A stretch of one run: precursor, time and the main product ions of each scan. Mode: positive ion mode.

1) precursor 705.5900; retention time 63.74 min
Ion m/z|Relative intensity
184.037|100
185.022|5
579.363|10
687.601|10

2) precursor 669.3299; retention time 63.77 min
Ion m/z|Relative intensity
277.250|7
283.307|3
284.275|3
295.229|50
311.337|8
339.972|16
544.511|10
545.452|9
650.646|67
651.729|100
652.353|41

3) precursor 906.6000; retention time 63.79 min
Ion m/z|Relative intensity
184.012|58
282.989|5
577.788|5
594.546|7
605.601|6
606.700|5
607.607|4
631.684|10
646.466|16
651.603|5
661.677|4
770.665|6
821.616|8
824.575|4
847.695|100
860.670|4
888.737|9
889.831|12

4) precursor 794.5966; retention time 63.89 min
Ion m/z|Relative intensity
184.023|100
264.238|5
495.410|9
509.507|6
521.470|15
523.494|38
535.504|13
537.519|9
549.527|15
551.609|5
563.628|4
614.648|11
648.742|4
653.574|93
670.731|5
735.578|32
738.775|4
777.708|6

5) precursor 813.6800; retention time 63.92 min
Ion m/z|Relative intensity
184.014|83
184.895|3
207.962|5
474.443|3
475.337|7
606.614|4
627.546|10
628.588|100
650.649|4
673.588|3
715.606|3
726.599|6
754.622|5
755.552|8
795.691|23
796.676|6

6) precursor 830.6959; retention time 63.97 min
Ion m/z|Relative intensity
183.987|100
575.493|6
668.638|10
689.634|53
771.529|4

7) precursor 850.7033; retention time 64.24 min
Ion m/z|Relative intensity
95.085|7
109.101|4
121.100|3
146.979|4
173.170|3
184.072|100
220.887|4
310.778|3
547.437|3
551.500|9
577.516|13

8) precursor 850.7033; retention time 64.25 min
Ion m/z|Relative intensity
183.977|22
549.581|12
551.503|77
577.506|100
578.637|6
579.562|17
605.684|10
651.536|36
709.599|30
763.595|7
768.579|7
782.630|12
790.421|7
791.618|39
792.572|16
815.633|14
832.338|15
833.677|96

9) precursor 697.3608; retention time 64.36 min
Ion m/z|Relative intensity
305.298|13
311.356|7
323.264|62
339.980|13
573.530|8
599.606|11
678.714|16
680.082|100

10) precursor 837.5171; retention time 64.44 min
Ion m/z|Relative intensity
339.966|10
445.458|52
463.450|100
652.618|5
778.686|4
820.411|13

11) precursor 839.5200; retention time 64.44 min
Ion m/z|Relative intensity
339.917|10
341.999|10
445.438|50
446.477|38
447.472|48
463.488|100
464.454|59
465.492|100
564.558|8
653.597|8
654.556|60
658.738|19
659.681|18
676.753|8
779.663|25
780.711|37
822.081|15
822.688|17

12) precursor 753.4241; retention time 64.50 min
Ion m/z|Relative intensity
339.976|12
361.312|46
362.255|28
364.215|17
365.243|11
379.328|60
389.296|6
390.280|10
391.367|4
392.267|100
393.287|98
612.557|18
694.473|5
709.494|5
710.593|6
734.699|3
735.579|39
736.448|23

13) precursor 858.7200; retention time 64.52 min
Ion m/z|Relative intensity
184.024|100
184.957|8
282.979|17
474.387|3
577.516|6
599.525|7
673.689|8
696.774|12
717.707|52
771.503|4
799.655|3
840.826|5
841.732|9

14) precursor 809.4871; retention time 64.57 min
Ion m/z|Relative intensity
184.027|37
340.003|12
417.467|41
435.460|100
536.556|5
537.593|8
538.609|12
549.540|5
550.601|5
625.564|11
626.643|10
628.672|5
629.640|5
684.731|10
685.702|8
749.545|68
750.580|50
792.307|28

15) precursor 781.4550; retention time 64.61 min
Ion m/z|Relative intensity
184.052|13
339.951|13
389.407|53
390.300|11
392.290|18
393.283|13
407.393|100
420.262|10
421.442|11
509.552|7
627.655|9
640.608|18
656.685|13
657.668|10
721.536|26
722.534|37
763.753|21
764.575|32

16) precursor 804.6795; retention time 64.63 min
Ion m/z|Relative intensity
184.032|100
420.330|4
522.523|18
533.462|5
540.648|3
549.532|4
605.575|34
619.654|7
663.699|5
745.491|10
786.796|15
787.664|3

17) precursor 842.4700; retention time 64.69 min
Ion m/z|Relative intensity
183.983|78
392.259|100
420.292|35
451.411|44
476.452|32
495.517|21
504.533|25
521.440|47
523.505|96
569.508|27
575.540|18
577.587|21
597.426|24
657.594|39
782.682|26
783.591|28
824.680|48
825.695|96

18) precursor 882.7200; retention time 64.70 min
Ion m/z|Relative intensity
184.002|100
184.967|8
283.055|14
286.927|9
535.421|17
536.563|17
537.593|16
600.603|9
601.489|7
611.596|9
622.501|48
623.495|22
625.604|6
795.513|14
797.629|7
823.637|41
864.626|15
865.683|66

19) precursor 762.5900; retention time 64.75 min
Ion m/z|Relative intensity
184.003|100
184.997|24
186.005|12
378.262|5
577.562|43
621.582|5

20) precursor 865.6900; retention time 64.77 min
Ion m/z|Relative intensity
95.085|5
109.101|4
121.101|4
123.116|4
135.116|3
149.132|4
163.148|3
177.163|3
184.071|4
197.080|100
198.083|42
199.085|7
682.649|4
834.683|5
865.693|76

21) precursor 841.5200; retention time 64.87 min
Ion m/z|Relative intensity
184.020|53
341.951|11
446.502|17
447.497|36
448.530|9
464.501|35
465.538|53
466.566|12
467.554|15
655.606|12
656.601|100
660.777|13
678.795|15
756.716|12
781.671|78
782.638|38
823.846|30
824.566|13

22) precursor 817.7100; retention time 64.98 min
Ion m/z|Relative intensity
184.027|100
184.993|6
552.543|4
632.612|19
676.673|7
758.585|6
759.563|4
799.704|16
800.715|4

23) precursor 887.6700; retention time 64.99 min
Ion m/z|Relative intensity
184.072|43
185.076|9
265.007|4
283.018|100
605.546|18
887.676|61

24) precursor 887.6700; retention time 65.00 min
Ion m/z|Relative intensity
184.011|5
282.937|55
341.351|4
343.192|4
603.294|6
605.535|29
627.538|100
628.622|5
645.558|5
746.806|4
869.594|6
870.742|4

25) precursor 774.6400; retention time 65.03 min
Ion m/z|Relative intensity
184.017|100
184.963|5
385.270|6
390.279|19
589.545|4
633.604|16
731.508|13
756.552|5
774.649|5

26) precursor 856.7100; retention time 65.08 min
Ion m/z|Relative intensity
183.993|100
184.869|3
509.452|10
535.502|25
575.527|3
583.594|4
585.555|3
589.614|4
597.471|8
611.535|9
715.769|6
769.472|6
770.513|4
796.629|3
797.542|5
838.781|6
839.727|34
856.713|6

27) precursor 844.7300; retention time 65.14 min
Ion m/z|Relative intensity
184.010|22
521.488|13
545.476|33
547.493|20
549.508|26
571.490|13
573.510|57
575.520|20
599.507|29
601.507|8
603.538|10
627.611|3
659.599|12
703.678|5
785.491|3
809.729|17
826.731|5
827.747|100

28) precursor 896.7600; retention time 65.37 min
Ion m/z|Relative intensity
311.181|6
312.214|7
549.534|30
550.530|84
551.521|78
596.532|6
597.526|13
599.553|23
601.530|5
622.540|5
623.546|7
624.551|5
625.545|12
650.582|5
651.573|8
861.856|6
879.790|100

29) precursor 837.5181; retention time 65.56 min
Ion m/z|Relative intensity
183.988|5
339.975|10
445.489|50
463.479|100
565.565|4
652.569|28
777.625|5
778.661|24
820.363|14

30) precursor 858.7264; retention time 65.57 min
Ion m/z|Relative intensity
184.034|100
184.972|4
282.999|6
339.352|3
549.505|11
559.503|23
561.508|12
573.518|10
587.531|16
599.556|3
601.545|5
603.576|33
673.569|5
696.706|5
717.735|8
841.774|22

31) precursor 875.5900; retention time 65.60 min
Ion m/z|Relative intensity
321.993|13
501.545|70
519.519|100
576.591|5
618.531|3
690.713|7
857.573|3
858.659|14

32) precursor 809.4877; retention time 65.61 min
Ion m/z|Relative intensity
184.040|38
339.989|11
417.442|42
435.443|100
523.494|7
535.528|13
536.497|12
537.525|25
538.533|20
549.505|9
550.553|8
551.531|8
625.576|9
626.566|7
749.548|55
750.579|36
791.956|13
792.587|16

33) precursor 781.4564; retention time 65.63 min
Ion m/z|Relative intensity
389.396|41
392.310|13
393.312|13
407.416|100
496.479|14
507.474|17
508.481|24
509.484|26
510.494|36
522.499|18
523.493|27
524.508|33
535.496|26
536.510|46
721.513|22
722.535|24
763.765|15
764.531|32

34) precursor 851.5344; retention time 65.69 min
Ion m/z|Relative intensity
183.978|11
340.036|9
459.463|52
477.466|100
550.558|11
551.520|31
552.574|17
577.520|35
578.597|28
579.580|10
594.422|7
710.697|11
791.577|11
792.646|11
793.584|6
816.750|6
833.568|15
834.560|18

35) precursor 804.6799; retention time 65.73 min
Ion m/z|Relative intensity
183.980|100
184.924|3
420.295|8
533.431|5
605.544|52
619.571|8
663.738|7
745.500|10
786.648|8

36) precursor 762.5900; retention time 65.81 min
Ion m/z|Relative intensity
184.033|100
185.024|25
186.020|10
577.523|37
621.563|4
762.596|3

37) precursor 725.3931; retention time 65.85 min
Ion m/z|Relative intensity
333.329|15
339.981|11
351.314|60
361.246|22
362.267|27
364.252|100
365.257|86
542.514|3
584.653|3
601.545|6
627.621|10
666.523|71
682.618|9
706.801|11
707.733|54
708.456|26

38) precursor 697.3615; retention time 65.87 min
Ion m/z|Relative intensity
305.273|15
311.301|8
323.330|84
339.985|19
573.557|10
599.542|12
641.615|3
678.743|17
680.099|100

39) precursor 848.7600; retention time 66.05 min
Ion m/z|Relative intensity
547.503|16
548.523|46
549.513|61
550.510|3
551.516|6
575.554|34
576.542|71
577.541|100
578.544|3
579.565|3
603.577|6
604.576|5
605.564|8
830.894|6
831.779|36

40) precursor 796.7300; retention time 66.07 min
Ion m/z|Relative intensity
184.030|9
495.494|19
496.487|56
497.493|52
521.502|11
522.518|36
523.515|54
524.508|25
525.522|26
549.547|20
550.534|74
551.521|100
552.147|5
578.563|17
579.559|27
655.603|9
737.563|6
779.749|23

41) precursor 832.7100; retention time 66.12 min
Ion m/z|Relative intensity
183.997|100
185.008|5
533.428|7
535.557|7
547.417|7
549.482|6
559.465|13
561.497|17
563.460|9
573.509|6
575.515|11
577.521|11
587.510|6
691.669|7
706.537|5
773.533|5
797.822|5
815.729|19

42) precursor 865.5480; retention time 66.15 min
Ion m/z|Relative intensity
339.974|12
473.511|60
491.489|100
806.740|5
848.455|12

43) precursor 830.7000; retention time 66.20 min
Ion m/z|Relative intensity
184.006|100
520.588|3
547.487|7
548.506|15
573.461|4
574.557|4
575.505|13
576.585|17
601.550|12
602.524|11
631.623|5
645.674|4
668.652|13
689.657|64
771.613|7
811.923|5
812.772|10

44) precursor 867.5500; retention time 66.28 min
Ion m/z|Relative intensity
340.051|10
340.988|5
341.964|9
473.503|44
474.518|29
475.539|49
491.526|68
492.538|49
493.535|100
782.584|18
807.653|6
808.700|12
849.906|6
850.548|19

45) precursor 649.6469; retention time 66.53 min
Ion m/z|Relative intensity
141.039|21
155.114|22
169.199|36
183.166|33
184.012|24
197.132|33
211.162|38
225.192|36
239.205|51
253.224|33
267.335|28
281.339|16
297.271|47
337.398|60
375.373|86
393.372|100
631.558|45
632.674|22

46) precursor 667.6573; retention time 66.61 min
Ion m/z|Relative intensity
244.154|6
283.291|17
284.318|6
309.339|4
310.355|13
311.365|6
313.291|9
415.138|4
463.400|4
543.557|29
544.565|37
555.394|5
610.604|9
611.489|26
631.698|5
649.649|100
650.710|7
659.263|15

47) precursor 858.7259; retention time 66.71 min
Ion m/z|Relative intensity
184.004|100
282.984|7
537.490|21
577.517|4
585.556|4
594.502|3
599.515|6
696.705|4
717.722|5
840.999|3
841.764|15

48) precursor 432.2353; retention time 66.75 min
Ion m/z|Relative intensity
312.336|4
319.811|3
320.907|11
322.938|6
344.048|5
387.385|3
414.333|13
415.232|100

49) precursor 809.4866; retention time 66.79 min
Ion m/z|Relative intensity
184.009|20
435.425|28
509.467|74
510.483|54
523.502|50
524.501|38
535.505|76
536.512|67
537.511|41
538.502|31
549.496|64
550.519|59
563.511|100
564.527|97
749.524|45
750.544|29
791.682|21
792.702|27

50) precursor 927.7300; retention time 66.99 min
Ion m/z|Relative intensity
351.193|12
577.569|10
580.536|4
599.496|93
600.556|4
623.514|5
643.514|3
645.488|88
646.554|3
649.503|6
671.501|100
672.726|3
673.628|3
910.815|19

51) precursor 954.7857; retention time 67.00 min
Ion m/z|Relative intensity
95.085|12
266.259|8
312.068|8
350.866|8
351.226|18
352.230|14
387.159|7
483.931|7
603.535|21
604.535|31
625.512|15
626.518|31
649.515|14
650.517|30
671.494|38
672.500|100
749.435|7
948.390|8

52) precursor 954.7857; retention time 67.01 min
Ion m/z|Relative intensity
286.964|4
351.262|6
352.308|4
603.593|5
604.564|6
609.523|59
625.574|28
626.533|48
627.622|5
649.495|4
650.646|4
671.547|54
672.509|100
673.582|11
697.542|67
698.600|8
936.841|5
937.865|35

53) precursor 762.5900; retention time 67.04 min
Ion m/z|Relative intensity
184.002|100
184.992|28
185.983|11
378.264|4
577.522|33
621.518|3
744.586|3

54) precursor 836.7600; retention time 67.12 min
Ion m/z|Relative intensity
535.484|18
536.498|56
537.484|60
549.512|27
550.512|54
551.510|71
562.527|49
563.530|87
564.532|71
565.523|100
576.529|16
577.536|34
578.539|33
579.552|44
591.553|27
651.553|76
778.625|20
819.746|47

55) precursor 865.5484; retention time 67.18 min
Ion m/z|Relative intensity
339.940|10
473.492|54
491.488|100
583.509|8
585.516|5
597.582|7
609.490|4
611.542|5
780.590|3
806.645|9
847.620|6
848.507|11

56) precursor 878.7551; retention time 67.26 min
Ion m/z|Relative intensity
95.085|3
184.073|100
577.514|5
578.516|8
579.524|11
605.543|8
819.608|3

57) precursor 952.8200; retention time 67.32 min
Ion m/z|Relative intensity
603.587|7
604.582|24
605.570|22
651.566|8
652.564|30
653.578|37
917.793|5
935.221|5
935.840|100
936.489|4

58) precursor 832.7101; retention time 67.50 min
Ion m/z|Relative intensity
184.030|100
529.550|4
530.590|3
549.507|23
550.521|41
561.534|3
575.514|29
576.522|24
577.536|10
578.592|12
603.554|38
604.562|34
691.662|4
706.578|4
773.460|7
813.748|9
814.752|14
815.700|3

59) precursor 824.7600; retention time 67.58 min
Ion m/z|Relative intensity
523.498|35
524.500|95
525.500|86
549.520|28
550.511|91
551.502|98
552.522|7
553.521|6
577.557|24
578.546|89
579.513|100
580.132|4
806.762|5
807.753|25

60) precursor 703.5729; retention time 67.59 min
Ion m/z|Relative intensity
184.009|100
339.245|3
364.259|11
365.247|10
685.586|16

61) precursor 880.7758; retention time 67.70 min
Ion m/z|Relative intensity
95.086|4
135.116|4
184.072|100
265.249|4
575.501|14
576.504|25
578.520|6
597.482|21
598.485|34
600.502|4
602.516|4
603.535|4
604.534|13
623.497|5
624.500|7
625.509|6
626.518|10
821.637|4

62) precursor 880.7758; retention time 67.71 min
Ion m/z|Relative intensity
311.274|2
535.537|52
575.565|3
576.549|3
597.524|38
598.525|39
599.515|9
600.545|6
609.535|7
621.518|4
623.544|17
624.534|8
625.547|17
626.551|18
627.579|2
821.652|8
863.749|28
880.780|100

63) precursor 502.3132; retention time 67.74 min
Ion m/z|Relative intensity
264.313|11
361.209|45
388.290|3
415.177|7
442.180|6
484.369|25
485.299|100
486.112|4

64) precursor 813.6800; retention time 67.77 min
Ion m/z|Relative intensity
183.997|100
475.498|6
483.494|3
501.503|6
503.488|5
529.654|4
557.466|4
606.605|4
627.562|6
628.572|53
629.530|3
673.620|3
715.700|3
754.694|3
755.575|12
771.579|3
795.715|25
796.750|4

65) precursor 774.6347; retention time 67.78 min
Ion m/z|Relative intensity
184.015|100
184.983|4
385.262|7
390.265|23
633.591|15
731.536|7
756.507|6

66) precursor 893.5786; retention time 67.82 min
Ion m/z|Relative intensity
339.998|10
501.529|69
519.541|100
876.531|9

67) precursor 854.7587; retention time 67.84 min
Ion m/z|Relative intensity
311.213|4
509.495|100
549.527|5
571.490|51
572.506|25
573.503|6
577.560|5
595.516|4
597.514|68
598.509|22
599.519|41
600.528|20
609.545|14
625.544|8
626.538|5
795.653|6
837.781|40
854.752|88

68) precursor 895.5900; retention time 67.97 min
Ion m/z|Relative intensity
339.998|8
340.927|5
341.916|5
501.545|51
502.548|35
503.535|70
519.542|73
520.557|51
521.560|100
612.528|7
613.587|6
877.965|5
878.679|16

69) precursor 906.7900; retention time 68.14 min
Ion m/z|Relative intensity
109.105|5
184.072|100
244.176|5
306.270|5
321.911|5
361.168|6
577.513|8
578.520|10
600.502|13
601.508|7
602.525|15
623.498|16
624.499|25
628.533|11
650.512|28
659.665|6
750.532|5
791.015|5

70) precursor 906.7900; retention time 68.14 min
Ion m/z|Relative intensity
599.596|29
600.517|50
601.556|8
602.614|7
605.609|7
622.481|11
623.498|43
624.505|100
625.543|11
626.651|26
628.684|8
647.556|10
649.614|34
650.528|59
651.604|8
652.619|10
847.695|15
889.813|15

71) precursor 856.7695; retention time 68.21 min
Ion m/z|Relative intensity
184.023|5
509.511|72
535.527|8
597.518|11
599.531|7
601.566|3
611.559|29
839.778|100
840.411|4

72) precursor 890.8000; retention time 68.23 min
Ion m/z|Relative intensity
576.544|7
577.542|8
589.571|25
590.557|87
591.556|100
603.574|13
604.567|42
605.557|48
618.575|6
619.591|9
873.808|45

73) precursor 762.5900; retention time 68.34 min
Ion m/z|Relative intensity
184.005|100
184.998|25
186.016|9
378.254|4
577.529|29

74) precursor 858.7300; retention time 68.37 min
Ion m/z|Relative intensity
183.990|80
282.961|9
509.510|12
510.484|34
511.502|21
551.560|4
561.465|4
573.460|5
587.575|6
598.589|4
599.492|9
601.528|19
602.522|12
612.552|10
613.555|18
839.747|8
840.807|15
841.752|100

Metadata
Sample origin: Homo sapiens
Mass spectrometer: LTQ Orbitrap Velos
Study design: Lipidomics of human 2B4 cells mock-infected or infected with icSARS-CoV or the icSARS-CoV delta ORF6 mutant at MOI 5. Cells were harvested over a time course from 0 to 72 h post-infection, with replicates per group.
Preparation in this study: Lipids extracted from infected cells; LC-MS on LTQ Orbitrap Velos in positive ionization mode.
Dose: MOI 5
Material: cells
Time: 60 h post-infection
Method: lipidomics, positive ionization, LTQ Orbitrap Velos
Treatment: mock infection
Strain: 2B4
Project: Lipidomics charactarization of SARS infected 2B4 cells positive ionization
